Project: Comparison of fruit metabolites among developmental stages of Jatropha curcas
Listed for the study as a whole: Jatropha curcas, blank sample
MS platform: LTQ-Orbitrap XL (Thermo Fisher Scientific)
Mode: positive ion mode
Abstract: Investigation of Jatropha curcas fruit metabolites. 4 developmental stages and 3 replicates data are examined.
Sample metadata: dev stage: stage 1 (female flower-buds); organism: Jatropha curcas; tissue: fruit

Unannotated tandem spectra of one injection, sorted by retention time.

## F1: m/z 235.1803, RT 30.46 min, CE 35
{"peak_list": [[86.087,100],[87.037,53],[151.068,9],[166.068,61]]}

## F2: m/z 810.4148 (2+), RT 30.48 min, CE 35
{"peak_list": [[666.099,14],[679.876,30],[680.567,27],[723.174,10],[736.577,100],[737.557,23],[788.089,16],[801.772,13],[1164.474,17],[1165.529,14]]}

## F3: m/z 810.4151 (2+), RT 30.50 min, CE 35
{"peak_list": [[666.045,18],[680.046,87],[681.037,19],[722.331,16],[736.337,100],[737.067,100],[787.816,17],[801.825,24],[1164.398,32],[1165.484,19]]}

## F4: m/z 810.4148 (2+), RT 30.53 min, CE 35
{"peak_list": [[666.650,9],[679.798,24],[680.501,28],[736.614,100],[737.581,15],[787.886,9],[788.567,10],[801.787,12],[1164.459,17],[1165.476,9]]}

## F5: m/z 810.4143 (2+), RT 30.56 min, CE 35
{"peak_list": [[666.164,24],[679.856,48],[680.484,55],[722.596,20],[736.331,100],[737.100,96],[787.802,16],[801.753,23],[1164.451,32],[1165.541,18]]}

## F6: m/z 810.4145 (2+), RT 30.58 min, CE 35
{"peak_list": [[679.823,30],[680.614,41],[723.040,10],[736.630,100],[737.493,20],[788.030,18],[801.804,18],[1164.517,21],[1165.517,14],[1221.447,9]]}

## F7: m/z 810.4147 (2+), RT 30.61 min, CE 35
{"peak_list": [[666.058,13],[680.089,51],[681.123,9],[736.597,100],[737.540,18],[788.069,14],[801.753,12],[1065.464,8],[1164.451,18],[1165.457,12]]}

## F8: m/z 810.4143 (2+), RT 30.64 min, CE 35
{"peak_list": [[666.639,10],[680.082,50],[681.025,10],[736.597,100],[737.638,25],[788.028,15],[801.846,17],[1065.466,10],[1164.481,20],[1165.515,12]]}

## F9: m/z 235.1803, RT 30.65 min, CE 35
{"peak_list": [[86.043,100],[87.052,48],[151.125,9],[166.074,62]]}

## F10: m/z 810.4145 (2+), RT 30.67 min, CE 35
{"peak_list": [[666.280,25],[679.881,54],[680.629,47],[722.596,22],[736.323,100],[737.171,99],[787.873,16],[801.947,24],[1164.509,35],[1165.492,20]]}

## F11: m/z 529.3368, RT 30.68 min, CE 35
{"peak_list": [[475.252,7],[493.163,30],[510.606,18],[511.287,100]]}

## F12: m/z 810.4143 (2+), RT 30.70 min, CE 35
{"peak_list": [[666.081,20],[679.798,42],[680.530,50],[722.603,18],[736.350,100],[737.122,84],[788.088,25],[801.803,24],[1164.478,29],[1165.495,16]]}

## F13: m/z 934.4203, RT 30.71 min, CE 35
{"peak_list": [[634.215,4],[899.486,14],[900.351,21],[916.326,49],[917.247,100]]}

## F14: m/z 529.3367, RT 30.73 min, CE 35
{"peak_list": [[475.259,4],[493.100,18],[511.083,100]]}

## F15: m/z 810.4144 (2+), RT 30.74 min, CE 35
{"peak_list": [[665.897,16],[680.000,86],[736.370,100],[737.009,80],[787.772,15],[788.593,16],[802.159,59],[1164.428,34],[1165.520,18],[1221.480,16]]}

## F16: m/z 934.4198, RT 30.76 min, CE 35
{"peak_list": [[899.252,12],[900.231,27],[901.212,6],[906.225,4],[916.435,55],[917.291,100],[918.266,26]]}

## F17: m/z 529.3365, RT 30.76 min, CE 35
{"peak_list": [[475.346,5],[493.085,16],[511.101,100]]}

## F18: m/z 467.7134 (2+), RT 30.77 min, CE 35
{"peak_list": [[262.118,10],[410.782,8],[445.159,38],[445.823,16],[450.697,100],[453.887,24],[458.688,15],[459.292,28],[673.193,12],[835.178,12]]}

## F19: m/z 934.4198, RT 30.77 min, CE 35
{"peak_list": [[617.211,5],[634.159,7],[899.428,12],[900.334,22],[901.303,9],[916.292,34],[917.240,100],[918.245,45]]}

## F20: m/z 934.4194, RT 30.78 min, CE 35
{"peak_list": [[899.156,11],[900.251,26],[901.352,8],[916.464,57],[917.302,100],[918.233,26]]}

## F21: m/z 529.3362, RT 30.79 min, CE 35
{"peak_list": [[475.202,4],[493.128,18],[511.137,100]]}

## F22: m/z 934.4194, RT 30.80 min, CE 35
{"peak_list": [[899.418,11],[900.270,18],[901.230,9],[916.310,38],[917.271,100],[918.278,43],[919.269,4]]}

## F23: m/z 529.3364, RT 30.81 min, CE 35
{"peak_list": [[475.131,5],[493.193,15],[511.071,100]]}

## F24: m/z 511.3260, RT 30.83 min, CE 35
{"peak_list": [[439.347,11],[457.361,24],[475.170,56],[493.068,100]]}

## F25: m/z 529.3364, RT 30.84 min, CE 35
{"peak_list": [[475.174,5],[493.085,15],[511.059,100]]}

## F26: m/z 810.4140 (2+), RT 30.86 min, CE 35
{"peak_list": [[666.095,21],[680.077,91],[722.603,20],[736.378,100],[737.030,87],[787.877,15],[801.883,26],[1065.449,14],[1164.392,32],[1165.488,16]]}

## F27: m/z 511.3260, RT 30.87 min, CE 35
{"peak_list": [[439.275,10],[457.249,26],[475.176,56],[493.116,100]]}

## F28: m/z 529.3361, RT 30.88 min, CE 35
{"peak_list": [[475.285,4],[493.106,15],[511.088,100]]}

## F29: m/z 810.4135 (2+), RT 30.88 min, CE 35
{"peak_list": [[679.861,43],[680.538,54],[722.366,13],[736.325,88],[737.075,100],[788.100,23],[801.999,19],[1065.410,14],[1164.586,29],[1165.576,21]]}

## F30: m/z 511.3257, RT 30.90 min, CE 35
{"peak_list": [[439.319,10],[457.208,27],[474.563,6],[475.201,46],[493.087,100]]}
